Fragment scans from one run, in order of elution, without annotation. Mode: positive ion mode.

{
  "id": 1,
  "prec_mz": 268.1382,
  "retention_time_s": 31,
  "Mz": [86.093, 94.035, 94.880, 98.053, 110.031, 119.031, 120.034, 121.062, 135.023, 136.060, 137.043, 138.046, 138.089, 211.106],
  "i": [75, 146, 40, 36, 163, 194, 47, 133, 43, 93, 999, 71, 44, 37]
}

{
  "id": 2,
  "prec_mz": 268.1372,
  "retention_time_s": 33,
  "Mz": [47.007, 86.092, 104.051, 110.029, 120.073, 121.060, 123.051, 135.032, 136.058, 137.042, 138.044, 141.062, 152.051, 166.101],
  "i": [54, 81, 49, 138, 46, 119, 49, 47, 182, 999, 67, 81, 68, 52]
}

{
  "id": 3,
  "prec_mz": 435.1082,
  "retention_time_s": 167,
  "Mz": [81.029, 86.052, 127.050, 129.100, 130.048, 136.058, 137.061, 143.077, 143.112, 152.054, 216.083, 231.095, 270.166, 325.168],
  "i": [184, 106, 109, 256, 112, 999, 165, 147, 115, 122, 182, 116, 113, 107]
}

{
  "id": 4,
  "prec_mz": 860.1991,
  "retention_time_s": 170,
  "Mz": [126.054, 136.057, 152.057, 161.058, 207.073, 225.083, 305.048, 403.035, 425.074, 444.287, 454.231, 511.018, 543.278, 558.267],
  "i": [275, 999, 212, 376, 186, 201, 290, 188, 305, 186, 195, 145, 147, 164]
}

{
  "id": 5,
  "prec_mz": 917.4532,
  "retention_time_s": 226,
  "Mz": [104.104, 120.077, 186.073, 187.105, 275.136, 277.117, 373.211, 442.152, 472.200, 574.204, 687.269, 806.197, 808.372, 917.463],
  "i": [760, 818, 772, 693, 693, 681, 795, 749, 965, 670, 999, 760, 738, 851]
}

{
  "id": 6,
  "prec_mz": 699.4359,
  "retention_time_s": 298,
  "Mz": [97.988, 229.077, 304.959, 315.145, 345.197, 353.229, 367.138, 368.215, 369.194, 369.347, 370.200, 371.200, 387.204, 388.211],
  "i": [124, 145, 119, 127, 119, 176, 134, 126, 999, 124, 322, 213, 561, 316]
}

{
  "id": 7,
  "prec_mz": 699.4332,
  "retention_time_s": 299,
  "Mz": [139.053, 197.131, 205.812, 353.225, 367.174, 367.213, 368.224, 369.197, 370.196, 387.205, 388.203, 390.889, 409.193, 554.194],
  "i": [128, 125, 146, 173, 153, 163, 146, 999, 284, 286, 222, 123, 148, 127]
}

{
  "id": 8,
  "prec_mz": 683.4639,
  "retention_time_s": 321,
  "Mz": [132.078, 223.134, 244.084, 263.045, 275.073, 351.206, 353.228, 354.225, 369.195, 369.227, 432.303, 464.993, 500.207, 546.393],
  "i": [91, 102, 96, 126, 85, 171, 999, 153, 84, 127, 103, 88, 106, 91]
}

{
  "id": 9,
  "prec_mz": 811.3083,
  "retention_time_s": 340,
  "Mz": [117.971, 125.095, 184.069, 290.900, 354.931, 380.164, 409.148, 425.135, 426.138, 426.213, 427.135, 487.836, 501.078, 634.810],
  "i": [47, 48, 51, 46, 45, 47, 46, 999, 199, 42, 172, 46, 48, 43]
}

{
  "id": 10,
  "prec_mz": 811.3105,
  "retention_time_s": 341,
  "Mz": [132.986, 186.084, 242.181, 256.815, 344.197, 368.243, 422.252, 423.327, 425.132, 426.133, 501.176, 585.058, 647.145, 806.175],
  "i": [134, 132, 125, 116, 116, 125, 116, 125, 999, 428, 116, 148, 128, 121]
}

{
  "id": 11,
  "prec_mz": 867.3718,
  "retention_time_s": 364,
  "Mz": [339.200, 427.403, 437.195, 438.203, 453.167, 453.281, 454.169, 455.168, 456.161, 503.931],
  "i": [21, 21, 45, 31, 999, 30, 259, 163, 32, 22]
}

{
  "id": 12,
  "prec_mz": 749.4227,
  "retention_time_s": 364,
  "Mz": [99.117, 138.050, 179.143, 229.131, 335.213, 415.214, 418.210, 426.003, 437.195, 438.195, 439.206, 486.178, 579.457, 708.379],
  "i": [66, 46, 46, 50, 70, 119, 46, 46, 999, 323, 77, 45, 49, 56]
}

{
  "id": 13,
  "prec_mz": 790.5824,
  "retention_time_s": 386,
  "Mz": [99.077, 104.124, 115.068, 159.158, 175.127, 184.072, 185.073, 233.171, 407.309, 558.113, 605.545, 606.547, 674.153, 742.492],
  "i": [111, 103, 238, 138, 178, 999, 187, 102, 103, 118, 138, 196, 105, 116]
}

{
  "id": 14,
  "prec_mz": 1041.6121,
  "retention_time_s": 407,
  "Mz": [184.076, 194.208, 344.968, 459.249, 496.351, 497.343, 518.321, 519.324, 520.326, 522.354, 524.291, 667.490, 726.594, 762.236],
  "i": [86, 102, 80, 121, 187, 73, 999, 465, 84, 101, 82, 74, 93, 77]
}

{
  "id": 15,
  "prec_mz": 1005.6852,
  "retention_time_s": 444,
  "Mz": [104.104, 147.071, 184.068, 462.771, 506.447, 524.371, 524.438, 524.950, 525.370, 526.375, 527.368, 546.353, 547.337, 603.620],
  "i": [42, 23, 82, 23, 21, 999, 56, 27, 265, 74, 56, 144, 28, 25]
}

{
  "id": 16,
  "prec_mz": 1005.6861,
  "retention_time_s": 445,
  "Mz": [184.072, 185.077, 213.910, 337.273, 446.865, 487.276, 506.344, 524.368, 525.374, 526.379, 546.344, 547.353, 549.353, 825.578],
  "i": [170, 46, 47, 64, 46, 89, 57, 999, 398, 253, 140, 88, 46, 49]
}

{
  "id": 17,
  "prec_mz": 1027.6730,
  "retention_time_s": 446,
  "Mz": [86.089, 104.102, 270.141, 337.262, 524.373, 525.382, 546.349, 547.354, 548.363, 591.534, 620.260, 713.648, 726.558, 753.502],
  "i": [65, 202, 68, 74, 118, 92, 999, 327, 83, 92, 76, 73, 67, 72]
}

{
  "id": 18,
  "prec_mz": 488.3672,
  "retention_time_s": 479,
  "Mz": [109.093, 110.970, 133.094, 147.044, 156.036, 179.106, 184.067, 185.077, 225.069, 240.042, 293.166, 314.098, 320.234, 428.316],
  "i": [705, 705, 799, 646, 729, 682, 999, 693, 682, 799, 682, 693, 847, 705]
}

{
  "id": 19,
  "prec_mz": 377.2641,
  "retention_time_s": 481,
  "Mz": [85.096, 94.064, 133.096, 134.094, 144.087, 152.076, 154.059, 169.074, 182.082, 183.094, 195.089, 235.756, 373.761, 375.344],
  "i": [265, 233, 326, 247, 226, 279, 254, 308, 999, 236, 483, 240, 226, 226]
}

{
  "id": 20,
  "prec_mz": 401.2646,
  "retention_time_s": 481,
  "Mz": [98.096, 101.068, 124.995, 130.057, 137.063, 153.053, 154.936, 158.107, 184.068, 207.144, 310.347, 331.197, 399.307, 399.361],
  "i": [115, 130, 119, 105, 132, 132, 127, 125, 132, 121, 138, 109, 999, 146]
}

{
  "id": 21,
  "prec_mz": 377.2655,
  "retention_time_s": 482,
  "Mz": [123.126, 143.080, 149.096, 178.051, 182.082, 193.055, 195.092, 293.203, 308.885, 309.217, 319.278, 332.280, 359.338, 367.699],
  "i": [287, 551, 350, 299, 999, 431, 562, 373, 362, 281, 339, 362, 425, 448]
}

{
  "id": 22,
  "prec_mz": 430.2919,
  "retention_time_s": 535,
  "Mz": [95.043, 114.904, 123.078, 131.059, 134.108, 139.075, 166.084, 169.046, 184.072, 195.065, 222.117, 240.085, 318.163, 430.293],
  "i": [77, 83, 77, 82, 78, 69, 94, 98, 71, 76, 76, 77, 229, 999]
}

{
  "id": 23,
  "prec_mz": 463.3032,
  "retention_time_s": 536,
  "Mz": [109.056, 109.095, 125.064, 137.096, 166.069, 170.027, 184.072, 191.107, 199.047, 351.175, 354.183, 370.293, 423.271, 463.301],
  "i": [121, 94, 91, 97, 107, 107, 168, 92, 155, 467, 95, 91, 110, 999]
}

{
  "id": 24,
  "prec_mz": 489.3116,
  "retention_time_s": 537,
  "Mz": [109.021, 121.064, 137.057, 192.048, 210.179, 221.108, 270.236, 273.195, 307.107, 451.312, 486.285, 487.269, 487.304, 489.311],
  "i": [37, 34, 42, 37, 37, 41, 39, 38, 34, 36, 46, 34, 42, 999]
}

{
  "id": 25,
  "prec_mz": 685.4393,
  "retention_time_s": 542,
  "Mz": [162.041, 169.147, 189.057, 217.083, 239.249, 272.164, 281.978, 318.169, 319.175, 327.224, 421.306, 531.530, 557.334, 685.438],
  "i": [111, 128, 153, 132, 125, 123, 130, 136, 114, 193, 109, 109, 123, 999]
}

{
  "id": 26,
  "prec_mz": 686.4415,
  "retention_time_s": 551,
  "Mz": [133.104, 155.151, 184.070, 215.136, 311.062, 327.222, 332.287, 375.139, 394.258, 607.451, 609.383, 653.517, 682.251, 686.443],
  "i": [291, 200, 542, 233, 236, 397, 282, 194, 224, 327, 203, 206, 194, 999]
}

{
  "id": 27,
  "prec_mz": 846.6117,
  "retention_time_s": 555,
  "Mz": [86.093, 162.910, 184.069, 184.102, 185.074, 266.293, 279.108, 284.001, 303.230, 425.273, 477.412, 619.513, 665.587, 846.618],
  "i": [76, 66, 999, 108, 116, 64, 59, 56, 65, 58, 63, 55, 54, 178]
}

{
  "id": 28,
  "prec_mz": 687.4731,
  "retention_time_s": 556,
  "Mz": [149.055, 184.070, 205.121, 219.173, 220.176, 279.122, 313.269, 335.189, 419.786, 445.182, 446.190, 501.244, 685.433, 687.479],
  "i": [172, 289, 164, 317, 153, 863, 206, 204, 174, 984, 215, 332, 999, 536]
}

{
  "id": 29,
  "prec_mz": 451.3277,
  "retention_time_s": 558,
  "Mz": [83.080, 135.081, 150.019, 178.088, 184.075, 249.145, 289.065, 359.304, 405.327, 406.326, 408.841, 433.325, 434.322, 449.285],
  "i": [173, 147, 138, 156, 149, 152, 147, 142, 999, 376, 138, 208, 210, 168]
}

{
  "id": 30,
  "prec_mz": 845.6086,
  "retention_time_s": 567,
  "Mz": [95.084, 184.070, 185.072, 214.099, 297.093, 661.612, 662.599, 666.672, 703.646, 780.553, 841.650, 842.635, 843.697, 845.613],
  "i": [80, 999, 185, 75, 76, 120, 111, 79, 89, 105, 76, 76, 108, 298]
}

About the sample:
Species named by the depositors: Homo sapiens
Acquired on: maXis
Preparation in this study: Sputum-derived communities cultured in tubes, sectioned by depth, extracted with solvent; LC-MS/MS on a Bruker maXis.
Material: sputum culture section
Study: 3D WinCF Tubes
Keywords: cystic fibrosis
